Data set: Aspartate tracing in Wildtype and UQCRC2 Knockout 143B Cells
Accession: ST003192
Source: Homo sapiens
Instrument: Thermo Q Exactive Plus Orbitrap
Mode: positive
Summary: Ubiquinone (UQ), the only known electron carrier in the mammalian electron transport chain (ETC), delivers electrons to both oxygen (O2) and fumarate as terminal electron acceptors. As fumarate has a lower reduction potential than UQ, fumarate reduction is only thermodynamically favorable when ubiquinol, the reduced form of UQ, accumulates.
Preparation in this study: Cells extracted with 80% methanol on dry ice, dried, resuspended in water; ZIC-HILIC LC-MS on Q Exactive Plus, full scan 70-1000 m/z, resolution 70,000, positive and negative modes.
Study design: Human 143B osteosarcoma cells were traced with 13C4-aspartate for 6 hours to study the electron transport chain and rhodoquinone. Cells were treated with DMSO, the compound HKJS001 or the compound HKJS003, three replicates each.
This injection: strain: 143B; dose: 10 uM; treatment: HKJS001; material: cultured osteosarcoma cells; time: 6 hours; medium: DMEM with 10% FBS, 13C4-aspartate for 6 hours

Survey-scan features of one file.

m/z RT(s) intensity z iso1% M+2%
284.961 160 3.9e4 - - -
140.070 160 3.2e4 - - -
300.092 162 6.8e4 - - -
185.082 162 4.2e4 - - -
160.097 162 3.7e4 - - -
257.149 163 4.5e4 - - -
204.138 163 4.4e4 - - -
165.091 163 3.3e4 - - -
358.233 165 4.9e4 - - -
123.117 165 4.0e4 - - -
848.513 165 3.8e4 - - -
227.127 165 3.2e4 - - -
130.086 166 1.8e5 - - -
206.138 166 1.4e5 - - -
509.184 166 6.5e4 - - -
217.161 166 4.4e4 - - -
120.056 166 4.0e4 - - -
212.118 166 3.3e4 - - -
199.170 166 3.1e4 - - -
436.341 166 2.9e4 - - -
850.782 166 2.5e4 - - -
186.221 168 5.1e4 - - -
181.108 168 4.8e4 - - -
159.157 168 3.7e4 - - -
143.081 168 3.2e4 - - -
129.070 168 2.9e4 - - -
223.169 169 4.1e4 - - -
517.428 169 3.4e4 - - -
296.043 170 6.7e4 - - -
458.383 170 4.6e4 - - -
708.510 170 3.9e4 - - -
183.149 170 3.8e4 - - -
151.112 170 2.9e4 - - -
231.149 172 4.8e4 - - -
212.164 172 4.2e4 - - -
251.185 172 4.1e4 - - -
134.060 172 3.7e4 - - -
177.127 172 3.6e4 - - -
223.015 172 3.3e4 - - -
223.096 172 3.2e4 - - -
270.315 172 3.2e4 - - -
242.175 172 3.1e4 - - -
226.216 172 2.8e4 - - -
221.016 173 5.7e4 - - -
298.041 173 3.5e4 - - -
98.060 173 3.4e4 - - -
104.037 175 4.8e4 - - -
202.190 175 3.6e4 - - -
774.634 175 2.8e4 - - -
283.190 175 2.6e4 - - -
174.112 176 7.4e4 - - -
304.299 176 4.1e4 - - -
118.069 176 3.3e4 - - -
543.339 178 3.6e4 - - -
304.175 178 3.2e4 - - -
95.049 178 3.0e4 - - -
178.159 178 2.6e4 - - -
218.175 179 1.3e5 - - -
382.041 179 1.2e5 - - -
290.074 179 1.2e5 - - -
435.166 179 1.1e5 - - -
212.105 179 8.1e4 - - -
209.107 179 5.5e4 - - -
402.211 179 5.3e4 - - -
444.404 179 4.4e4 - - -
393.297 179 4.2e4 - - -
207.017 179 3.6e4 - - -
177.091 179 3.5e4 - - -
206.190 179 3.3e4 - - -
268.139 179 2.9e4 - - -
452.278 179 2.5e4 - - -
192.069 181 9.8e4 - - -
191.164 181 7.9e4 - - -
892.538 181 4.4e4 - - -
332.185 181 3.9e4 - - -
200.128 181 3.9e4 - - -
304.190 181 3.9e4 - - -
364.226 181 3.4e4 - - -
125.082 181 3.3e4 - - -
156.981 181 3.2e4 - - -
165.091 181 2.7e4 - - -
144.065 182 1.3e5 - - -
124.052 182 3.7e4 - - -
284.961 182 3.3e4 - - -
89.025 182 2.7e4 - - -
103.956 184 1.9e5 - - -
174.055 184 1.1e5 - - -
105.954 184 8.8e4 - - -
171.157 184 5.2e4 - - -
150.058 184 5.0e4 - - -
199.217 184 4.1e4 - - -
267.143 184 2.9e4 - - -
143.081 184 2.8e4 - - -
198.112 185 3.6e4 - - -
206.154 185 3.4e4 - - -
132.065 185 2.9e4 - - -
90.055 187 3.9e4 - - -
760.461 188 5.7e4 - - -
233.914 188 5.4e4 - - -
183.149 188 5.1e4 - - -
804.487 188 5.0e4 - - -
182.117 188 4.9e4 - - -
716.435 188 4.9e4 - - -
212.081 188 4.8e4 - - -
521.326 188 4.0e4 - - -
476.306 188 4.0e4 - - -
127.112 188 3.6e4 - - -
135.117 188 3.5e4 - - -
440.357 188 3.3e4 - - -
137.025 188 3.1e4 - - -
316.175 189 4.1e4 - - -
295.226 189 3.7e4 - - -
263.096 191 1.2e5 - - -
97.040 191 3.7e4 - - -
185.128 191 3.2e4 - - -
759.220 191 3.0e4 - - -
170.092 192 7.9e4 - - -
517.428 192 3.7e4 - - -
90.018 192 3.6e4 - - -
264.195 192 2.9e4 - - -
114.055 194 4.5e4 - - -
249.184 194 3.9e4 - - -
271.226 194 3.4e4 - - -
176.093 195 3.7e4 - - -
213.112 195 3.3e4 - - -
134.117 195 2.5e4 - - -
355.063 197 7.1e4 - - -
248.185 197 4.4e4 - - -
125.096 197 3.5e4 - - -
264.085 197 3.4e4 - - -
126.128 197 3.2e4 - - -
82.066 197 3.2e4 - - -
209.107 198 4.5e4 - - -
611.184 198 4.5e4 1 58 -
214.253 198 3.6e4 - - -
127.075 198 3.2e4 - - -
336.311 198 2.6e4 - - -
151.112 200 3.7e4 - - -
188.091 201 2.4e5 - - -
148.042 201 2.3e5 - - -
109.065 201 4.1e4 - - -
456.125 203 7.0e4 - - -
284.294 203 5.3e4 - - -
176.037 203 4.4e4 - - -
244.154 203 4.2e4 - - -
75.094 203 3.7e4 - - -
132.065 203 3.1e4 - - -
115.112 203 3.1e4 - - -
270.315 203 2.9e4 - - -
147.076 204 5.1e4 - - -
161.111 204 4.4e4 - - -
252.109 207 3.6e4 - - -
101.071 207 2.9e4 - - -
137.025 207 2.8e4 - - -
199.170 207 2.8e4 - - -
87.100 208 5.4e4 - - -
284.961 208 3.0e4 - - -
286.958 210 3.8e4 - - -
242.175 210 3.8e4 - - -
87.056 210 3.1e4 - - -
93.070 210 3.0e4 - - -
209.153 211 3.9e4 - - -
217.107 211 3.5e4 - - -
121.028 211 3.1e4 - - -
124.052 211 3.1e4 - - -
420.331 213 6.1e4 - - -
90.018 213 4.2e4 - - -
125.096 213 3.4e4 - - -
134.081 214 1.3e5 - - -
106.086 214 1.1e5 - - -
212.105 214 8.7e4 - - -
226.107 214 4.1e4 - - -
223.096 214 3.6e4 - - -
200.128 214 3.2e4 - - -
97.040 214 3.1e4 - - -
528.409 214 3.0e4 - - -
892.538 214 2.9e4 - - -
128.954 216 6.3e4 - - -
170.072 217 6.4e4 - - -
198.149 217 3.5e4 - - -
148.112 217 2.8e4 - - -
209.107 219 9.9e4 - - -
171.143 219 5.3e4 - - -
147.055 219 5.0e4 - - -
207.017 219 4.7e4 - - -
327.201 219 4.6e4 - - -
759.220 219 4.3e4 - - -
444.404 219 4.2e4 - - -
168.123 219 4.1e4 - - -
210.112 219 3.2e4 - - -
95.049 219 2.9e4 - - -
175.096 220 5.1e4 - - -
231.149 220 4.6e4 - - -
256.175 220 4.3e4 - - -
206.154 220 3.9e4 - - -
129.066 220 3.5e4 - - -
364.226 220 3.2e4 - - -
214.253 220 3.1e4 - - -
98.072 220 2.9e4 - - -
89.073 220 2.8e4 - - -
